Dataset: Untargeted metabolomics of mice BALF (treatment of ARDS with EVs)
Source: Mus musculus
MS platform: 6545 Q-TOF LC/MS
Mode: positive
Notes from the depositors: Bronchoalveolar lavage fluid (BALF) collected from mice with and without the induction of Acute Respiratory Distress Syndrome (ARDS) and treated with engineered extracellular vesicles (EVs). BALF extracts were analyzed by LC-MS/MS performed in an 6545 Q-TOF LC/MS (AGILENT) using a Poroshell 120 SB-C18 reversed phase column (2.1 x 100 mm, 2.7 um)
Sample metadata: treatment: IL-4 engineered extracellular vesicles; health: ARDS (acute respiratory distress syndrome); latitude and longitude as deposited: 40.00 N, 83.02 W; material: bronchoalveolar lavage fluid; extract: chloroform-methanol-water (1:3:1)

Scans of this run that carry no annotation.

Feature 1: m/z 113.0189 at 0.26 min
w (below 5%): 62.979 60.985
m (5-25%): 98.960 94.938 92.993 90.977 89.958 87.935 75.001 68.981
s (25-60%): 84.960
vs (above 60% of base peak): 113.018 95.008

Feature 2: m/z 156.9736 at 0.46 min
w (below 5%): 138.917 129.068
m (5-25%): 139.016 138.963 120.978 113.004 111.011 110.973 100.998 100.931 98.978 84.961 60.982
vs (above 60% of base peak): 156.972

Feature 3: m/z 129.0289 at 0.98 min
m (5-25%): 104.947 100.932 88.951 85.023 80.956 76.997 56.966
s (25-60%): 110.920 100.954 97.004 83.009 72.937
vs (above 60% of base peak): 84.958 56.942

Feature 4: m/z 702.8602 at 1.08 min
m (5-25%): 430.915 294.938 158.963 90.976
s (25-60%): 362.925
vs (above 60% of base peak): 226.950

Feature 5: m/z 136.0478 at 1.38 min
w (below 5%): 70.402
m (5-25%): 91.754
vs (above 60% of base peak): 136.045 95.059

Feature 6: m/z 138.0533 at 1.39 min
m (5-25%): 92.899
s (25-60%): 94.063 92.050 80.946
vs (above 60% of base peak): 138.054

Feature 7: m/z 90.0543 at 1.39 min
vs (above 60% of base peak): 90.057 72.081

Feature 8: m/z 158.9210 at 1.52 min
w (below 5%): 98.981
m (5-25%): 61.040
vs (above 60% of base peak): 158.921

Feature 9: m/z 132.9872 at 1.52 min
w (below 5%): 102.105
m (5-25%): 115.069 102.091 98.100 87.053 68.984
vs (above 60% of base peak): 91.058 90.053

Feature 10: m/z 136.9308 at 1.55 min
w (below 5%): 118.920 103.005
m (5-25%): 93.070 90.900
vs (above 60% of base peak): 136.931

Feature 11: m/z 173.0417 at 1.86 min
m (5-25%): 159.006 131.052
s (25-60%): 124.956 122.947 118.920 113.106 110.970 100.987 83.021 56.963
vs (above 60% of base peak): 136.929 128.962

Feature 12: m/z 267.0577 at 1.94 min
w (below 5%): 124.959
m (5-25%): 136.926 124.934
s (25-60%): 130.991
vs (above 60% of base peak): 267.057

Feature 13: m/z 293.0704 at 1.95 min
w (below 5%): 262.880
m (5-25%): 203.036 175.043 174.983 167.016 94.998 85.014
s (25-60%): 139.024
vs (above 60% of base peak): 157.033

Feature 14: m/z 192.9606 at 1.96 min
w (below 5%): 161.002 147.022
m (5-25%): 129.018 80.947
s (25-60%): 174.991
vs (above 60% of base peak): 192.959 135.002

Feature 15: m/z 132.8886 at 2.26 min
w (below 5%): 75.030
m (5-25%): 114.940 109.956 86.990 86.954 85.962 56.940
s (25-60%): 132.889 114.988 100.931
vs (above 60% of base peak): 101.009 88.967

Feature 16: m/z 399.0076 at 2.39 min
m (5-25%): 381.025 361.022 294.994 267.004 251.009 250.014 230.980 186.993 168.980 140.985 124.991
s (25-60%): 318.996 293.019
vs (above 60% of base peak): 206.983

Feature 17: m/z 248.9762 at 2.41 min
w (below 5%): 87.044
m (5-25%): 203.011 189.076 168.981 145.016 144.101 124.990 114.921 96.995 88.046 71.017 58.063
s (25-60%): 85.030
vs (above 60% of base peak): 80.947

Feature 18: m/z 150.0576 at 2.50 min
w (below 5%): 132.936
m (5-25%): 132.885 131.964 122.009 117.990 117.978 117.931 116.987 113.937 102.008 84.958
s (25-60%): 126.978
vs (above 60% of base peak): 150.058 86.060

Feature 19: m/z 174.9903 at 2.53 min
w (below 5%): 156.978 142.916 135.941
m (5-25%): 154.969 147.028 143.004 128.983 111.044 87.006 56.963
s (25-60%): 157.011 139.002 129.017
vs (above 60% of base peak): 174.990

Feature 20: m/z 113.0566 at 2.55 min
m (5-25%): 113.060 76.927
s (25-60%): 94.987 76.999 67.974 64.996
vs (above 60% of base peak): 96.083 58.969

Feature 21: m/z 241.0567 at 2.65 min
w (below 5%): 190.818
m (5-25%): 204.891 182.977 142.948 124.933 83.049
s (25-60%): 61.040
vs (above 60% of base peak): 181.026

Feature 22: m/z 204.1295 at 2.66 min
m (5-25%): 160.900 157.948 156.948 145.050 140.955 131.978 124.964 117.040 98.977 80.949 59.070 56.963
vs (above 60% of base peak): 204.132 85.028

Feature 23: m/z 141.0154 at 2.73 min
m (5-25%): 122.938 113.042
s (25-60%): 80.948
vs (above 60% of base peak): 113.008

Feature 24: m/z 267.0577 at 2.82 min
m (5-25%): 231.906 230.957 212.946 210.922 210.850 206.926 164.928 82.979
s (25-60%): 205.004 162.997 136.931 124.990
vs (above 60% of base peak): 267.055 135.015

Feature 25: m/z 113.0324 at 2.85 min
m (5-25%): 95.020 90.995 76.930 62.942 56.963 55.990
s (25-60%): 96.004
vs (above 60% of base peak): 113.036 70.029

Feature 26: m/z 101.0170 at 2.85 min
m (5-25%): 72.987 72.935 57.018
vs (above 60% of base peak): 68.982

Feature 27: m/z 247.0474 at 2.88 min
m (5-25%): 203.018 187.027 185.011 158.996 158.945 155.059 136.930 114.925 84.959
s (25-60%): 143.000 124.992
vs (above 60% of base peak): 100.990 98.975 56.965

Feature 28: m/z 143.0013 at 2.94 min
m (5-25%): 140.931 124.998 124.968 116.111 110.921 107.000 106.958 56.963
s (25-60%): 124.936
vs (above 60% of base peak): 143.003 100.990

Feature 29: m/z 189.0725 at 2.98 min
m (5-25%): 138.918 126.956 117.012 102.946
s (25-60%): 170.940 152.979 152.902 142.998 98.974 84.959 56.965
vs (above 60% of base peak): 189.074 171.061 100.991

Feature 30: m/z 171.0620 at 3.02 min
m (5-25%): 140.967 94.979 68.979
s (25-60%): 171.060 138.965 134.943 111.968 106.978 102.941
vs (above 60% of base peak): 152.981 126.092 122.969 120.952 116.929

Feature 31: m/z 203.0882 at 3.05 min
w (below 5%): 188.994 184.962 172.001 170.917 164.932 152.983 142.946 105.052 98.983 87.042
m (5-25%): 171.061 170.986
s (25-60%): 185.005
vs (above 60% of base peak): 203.089

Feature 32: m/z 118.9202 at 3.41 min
w (below 5%): 68.981
m (5-25%): 90.901 86.962
s (25-60%): 118.919
vs (above 60% of base peak): 101.008

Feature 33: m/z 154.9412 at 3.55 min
w (below 5%): 99.090 62.982
m (5-25%): 137.018 136.955 126.931 124.003 123.040 118.919 98.984 95.007 84.958
s (25-60%): 122.929
vs (above 60% of base peak): 136.931 123.003

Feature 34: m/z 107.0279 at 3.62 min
w (below 5%): 105.013 88.952 78.924
m (5-25%): 89.041 88.988 77.018 75.001 59.006
s (25-60%): 74.930
vs (above 60% of base peak): 107.028

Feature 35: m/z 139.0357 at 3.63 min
m (5-25%): 121.040 108.939 107.030 102.941 91.030 90.912 59.005
s (25-60%): 88.953
vs (above 60% of base peak): 120.953 80.946 74.930

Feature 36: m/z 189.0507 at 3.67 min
m (5-25%): 152.940 140.935
s (25-60%): 171.062 170.935 156.926 138.952 134.943 134.893 122.968 83.005
vs (above 60% of base peak): 152.979 152.904 120.953 56.964

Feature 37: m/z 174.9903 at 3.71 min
w (below 5%): 150.128 147.184 147.026 144.149 143.851 139.161 139.003
m (5-25%): 156.983 146.959 143.018 116.991
s (25-60%): 142.917 128.983
vs (above 60% of base peak): 174.989

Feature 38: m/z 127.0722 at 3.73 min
w (below 5%): 118.920 89.019
m (5-25%): 109.021 92.988 76.924 75.001 70.062
s (25-60%): 79.014
vs (above 60% of base peak): 95.008 76.997

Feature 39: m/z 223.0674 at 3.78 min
m (5-25%): 187.094 172.931 158.977 101.018 94.975 86.963 84.959
s (25-60%): 223.071 168.894 145.025 131.029 118.987 88.963
vs (above 60% of base peak): 163.037

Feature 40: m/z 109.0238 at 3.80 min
w (below 5%): 76.965 58.952
m (5-25%): 80.991 79.011 76.998
s (25-60%): 90.979 76.928
vs (above 60% of base peak): 109.023

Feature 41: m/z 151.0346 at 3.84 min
m (5-25%): 140.949 132.946 132.900 132.887 118.989 116.983 114.986 106.941 103.014 86.961 82.942 72.983
s (25-60%): 133.024
vs (above 60% of base peak): 151.034

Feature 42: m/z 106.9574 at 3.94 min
w (below 5%): 105.013
m (5-25%): 97.959 88.953 84.957 77.017 75.001 59.007
s (25-60%): 89.018 60.985
vs (above 60% of base peak): 106.958 74.930

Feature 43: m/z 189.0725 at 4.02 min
m (5-25%): 142.952 142.061 140.965 120.953 98.977 85.024 84.960 80.947 67.016 66.005
s (25-60%): 112.998 83.009
vs (above 60% of base peak): 112.047 53.000

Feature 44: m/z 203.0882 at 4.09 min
m (5-25%): 203.086 170.989 164.902 154.948 153.004 140.932 138.965 138.931 116.934 84.959
s (25-60%): 152.979
vs (above 60% of base peak): 171.061

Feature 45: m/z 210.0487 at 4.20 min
w (below 5%): 190.039 68.978
m (5-25%): 193.250 179.994 174.880 151.036 149.095 120.081 113.922 84.960 60.079
s (25-60%): 187.027
vs (above 60% of base peak): 210.048

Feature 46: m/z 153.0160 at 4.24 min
m (5-25%): 136.931 135.017 130.946 120.979 107.026 90.993 84.960 72.989
s (25-60%): 136.039 122.970 121.005 105.010 104.958
vs (above 60% of base peak): 88.952

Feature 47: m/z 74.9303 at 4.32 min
w (below 5%): 71.892 53.510
m (5-25%): 63.000 59.495
vs (above 60% of base peak): 74.930

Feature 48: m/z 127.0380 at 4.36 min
w (below 5%): 108.955 57.068
m (5-25%): 110.978 108.927 58.065
s (25-60%): 109.024 95.007
vs (above 60% of base peak): 127.035

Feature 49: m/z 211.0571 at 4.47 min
m (5-25%): 211.058 182.966 174.961 166.955 160.908 156.975 156.953 134.963 102.993
s (25-60%): 192.934 178.955
vs (above 60% of base peak): 84.960

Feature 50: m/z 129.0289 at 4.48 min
w (below 5%): 115.013 100.956 79.014
m (5-25%): 92.972 88.008 85.024 85.011 84.958 76.997 68.981 68.964 56.964 56.942
vs (above 60% of base peak): 97.004

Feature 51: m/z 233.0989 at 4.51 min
m (5-25%): 224.853 202.935 200.930 176.934 169.043 145.015 143.036 84.958 58.959
s (25-60%): 215.050 201.074 136.931
vs (above 60% of base peak): 233.099 215.088

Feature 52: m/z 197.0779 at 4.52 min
w (below 5%): 178.984
m (5-25%): 178.962 178.908 172.912 164.970 163.095 161.927 160.896 150.967 132.887 111.043 98.983 84.958
vs (above 60% of base peak): 197.079

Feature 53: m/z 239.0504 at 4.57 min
m (5-25%): 210.933 192.933 189.032 188.906 161.019 149.929 134.885 111.046 100.035 58.063
s (25-60%): 179.017 118.985 84.959
vs (above 60% of base peak): 143.041

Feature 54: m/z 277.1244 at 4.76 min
w (below 5%): 259.081 257.890 180.943
m (5-25%): 268.845 259.882 249.886 245.803 245.004 244.935 244.913 235.920 226.865 145.017
vs (above 60% of base peak): 277.124

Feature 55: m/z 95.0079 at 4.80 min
w (below 5%): 93.042 93.011 83.018 76.963 76.927
m (5-25%): 92.991 76.994 62.982 62.946
vs (above 60% of base peak): 95.008

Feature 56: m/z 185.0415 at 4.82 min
s (25-60%): 166.957 152.978 152.901 148.959 136.930 135.020 123.012 88.952
vs (above 60% of base peak): 180.908 166.996 152.926 136.985 122.968 120.953

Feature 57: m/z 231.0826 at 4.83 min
m (5-25%): 192.945 180.976 175.042 129.037
s (25-60%): 198.994 180.950 168.961 166.954 166.939 152.977 138.963 88.951 86.095
vs (above 60% of base peak): 199.055

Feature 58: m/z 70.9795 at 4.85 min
m (5-25%): 58.999
vs (above 60% of base peak): 70.979

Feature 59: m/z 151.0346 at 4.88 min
w (below 5%): 68.978
m (5-25%): 136.098 133.023 123.941 119.008 118.977 101.007 100.952 90.997 88.966 84.959
s (25-60%): 86.962
vs (above 60% of base peak): 103.014 88.998

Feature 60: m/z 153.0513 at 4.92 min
m (5-25%): 93.012
s (25-60%): 135.020 121.000 105.009 102.950 88.980 84.960 72.985 59.073
vs (above 60% of base peak): 122.968 120.952 104.957 90.993 88.953

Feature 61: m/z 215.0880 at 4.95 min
m (5-25%): 178.971 170.923 166.974 164.959 159.918 140.916 118.943 118.921 100.951 81.069 54.938
s (25-60%): 215.089 84.960
vs (above 60% of base peak): 136.930

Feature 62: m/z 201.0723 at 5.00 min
w (below 5%): 182.989 142.946
m (5-25%): 201.073 183.060 182.912 178.890 168.953 150.936 140.953 118.918 107.031 80.945 56.048
vs (above 60% of base peak): 136.931

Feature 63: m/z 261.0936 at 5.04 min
m (5-25%): 229.100 229.065 223.042 215.888 210.929 196.854 172.033 129.001 87.042 81.034 69.018
s (25-60%): 215.001
vs (above 60% of base peak): 261.093 243.083

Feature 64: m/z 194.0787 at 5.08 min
w (below 5%): 176.140 176.098 170.994 161.983 161.955 149.135 145.918 135.057 135.042 116.155 107.045
m (5-25%): 176.030
vs (above 60% of base peak): 194.078

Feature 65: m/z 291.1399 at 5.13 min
w (below 5%): 272.898 224.901 213.102 191.055 100.992
m (5-25%): 236.850 222.909 171.020 148.958 145.017 84.960
s (25-60%): 291.136 157.083
vs (above 60% of base peak): 259.113

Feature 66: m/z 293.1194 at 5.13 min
m (5-25%): 275.110 256.924 245.102 231.832 220.876 214.874 112.049
s (25-60%): 196.910 111.042 98.033 95.047 68.022 52.999
vs (above 60% of base peak): 127.037

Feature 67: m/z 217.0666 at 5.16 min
s (25-60%): 217.069 184.957 180.979 170.052 136.930 110.973 107.977 67.015
vs (above 60% of base peak): 198.926 198.900 185.078 140.042 136.986 82.002

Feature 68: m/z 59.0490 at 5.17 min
m (5-25%): 59.070 59.029 59.006 58.958
vs (above 60% of base peak): 59.049

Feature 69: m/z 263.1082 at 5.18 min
s (25-60%): 245.098 244.932 226.963 226.905 213.069 207.906 203.073 202.917 198.965 194.876 184.903 183.906 172.933
vs (above 60% of base peak): 231.085

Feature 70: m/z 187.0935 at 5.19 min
w (below 5%): 168.932 74.058
m (5-25%): 155.065 124.964 118.965 118.921 112.097 98.975 84.960 83.049 70.979
vs (above 60% of base peak): 187.094 136.931

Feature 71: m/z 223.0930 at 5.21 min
m (5-25%): 204.954 187.023 179.915 175.024
s (25-60%): 223.091 195.865 190.942 172.951 169.939 166.991 154.983 121.064 118.994
vs (above 60% of base peak): 172.930

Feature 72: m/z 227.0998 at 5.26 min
m (5-25%): 227.102 209.024 194.949 194.926 190.926 182.902 181.058 174.923 163.032 159.906 148.956 134.968 117.030
vs (above 60% of base peak): 84.960

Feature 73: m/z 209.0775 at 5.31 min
m (5-25%): 209.079 161.011 144.940 136.926 114.972 82.943
s (25-60%): 172.977 162.939 115.004 76.963
vs (above 60% of base peak): 173.019 147.064 84.960 79.999

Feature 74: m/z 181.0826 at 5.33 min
m (5-25%): 181.084 162.904 144.934 123.040 122.968 121.007 118.945 116.976 116.931 102.993 93.012 55.053
s (25-60%): 134.941
vs (above 60% of base peak): 84.960

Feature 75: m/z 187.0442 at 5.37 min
m (5-25%): 169.013 168.987 154.975 141.037 125.025 118.918 108.967 106.954 95.022 83.048 82.982
s (25-60%): 138.979 68.982
vs (above 60% of base peak): 136.931

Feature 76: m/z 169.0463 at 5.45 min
w (below 5%): 134.937
m (5-25%): 136.962 125.025 124.075 122.956 104.991 98.983 90.945 73.003
s (25-60%): 133.025 119.008 118.921
vs (above 60% of base peak): 136.931

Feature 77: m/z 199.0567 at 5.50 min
m (5-25%): 180.973 180.918 167.042 154.991 98.959 81.066 69.071 58.063
s (25-60%): 148.948 138.960 120.953 84.959
vs (above 60% of base peak): 166.958 150.963

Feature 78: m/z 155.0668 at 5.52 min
m (5-25%): 136.928 127.054 124.964 118.920 106.995 92.992 90.978 76.997 75.001 66.999 64.995
s (25-60%): 123.002 90.902
vs (above 60% of base peak): 95.008

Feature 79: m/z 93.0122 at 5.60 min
w (below 5%): 90.994 83.982 64.954 61.031
m (5-25%): 84.957 75.002
vs (above 60% of base peak): 93.012

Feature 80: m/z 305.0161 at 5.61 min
w (below 5%): 261.994 250.910 163.917
m (5-25%): 273.093 261.133 244.048 215.022 204.905 198.990 155.001 150.971
s (25-60%): 169.015
vs (above 60% of base peak): 287.126 197.010

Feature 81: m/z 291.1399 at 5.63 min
w (below 5%): 201.038 169.015
m (5-25%): 227.012 198.978
s (25-60%): 291.142
vs (above 60% of base peak): 259.114

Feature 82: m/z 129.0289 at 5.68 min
w (below 5%): 94.986 76.997
m (5-25%): 95.010 80.922 79.012 72.936 68.997 68.981 56.965
s (25-60%): 109.024 84.958 56.940
vs (above 60% of base peak): 97.004

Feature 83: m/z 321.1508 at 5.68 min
m (5-25%): 289.082 284.910 284.882 275.078 274.888 259.111 245.097 145.018 130.157
s (25-60%): 303.138 257.097
vs (above 60% of base peak): 321.150 289.124 189.043

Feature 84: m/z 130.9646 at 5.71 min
m (5-25%): 112.973 98.984
s (25-60%): 130.964
vs (above 60% of base peak): 84.960

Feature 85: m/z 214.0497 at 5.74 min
w (below 5%): 196.985 182.933 165.931
m (5-25%): 195.947 182.004 181.947 181.930 170.926 151.923
vs (above 60% of base peak): 214.050

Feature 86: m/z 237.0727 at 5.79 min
m (5-25%): 205.986 204.955 176.917 155.000 130.886
s (25-60%): 196.910 190.940 186.828 184.918 142.981
vs (above 60% of base peak): 237.072 218.938 87.043 84.960

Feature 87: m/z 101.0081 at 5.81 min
m (5-25%): 86.994 57.017
vs (above 60% of base peak): 68.982

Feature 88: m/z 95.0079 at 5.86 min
w (below 5%): 88.952 76.963 64.996 60.986 58.951
m (5-25%): 92.993 76.996
vs (above 60% of base peak): 95.008

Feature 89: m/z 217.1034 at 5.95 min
m (5-25%): 198.928 189.893 184.965 184.920 170.932 166.997 152.980 141.048 136.983
s (25-60%): 198.982 184.952 166.955 153.913
vs (above 60% of base peak): 217.103

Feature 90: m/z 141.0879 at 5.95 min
w (below 5%): 96.866 75.042
m (5-25%): 76.994
s (25-60%): 108.974 95.006 84.962 79.011 64.935
vs (above 60% of base peak): 122.947 109.024 78.984 76.925

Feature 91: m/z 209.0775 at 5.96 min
m (5-25%): 191.009 190.964 190.943 176.926 171.181 161.034 156.955 155.952 147.019 129.921 128.947 125.033 84.960
vs (above 60% of base peak): 209.077
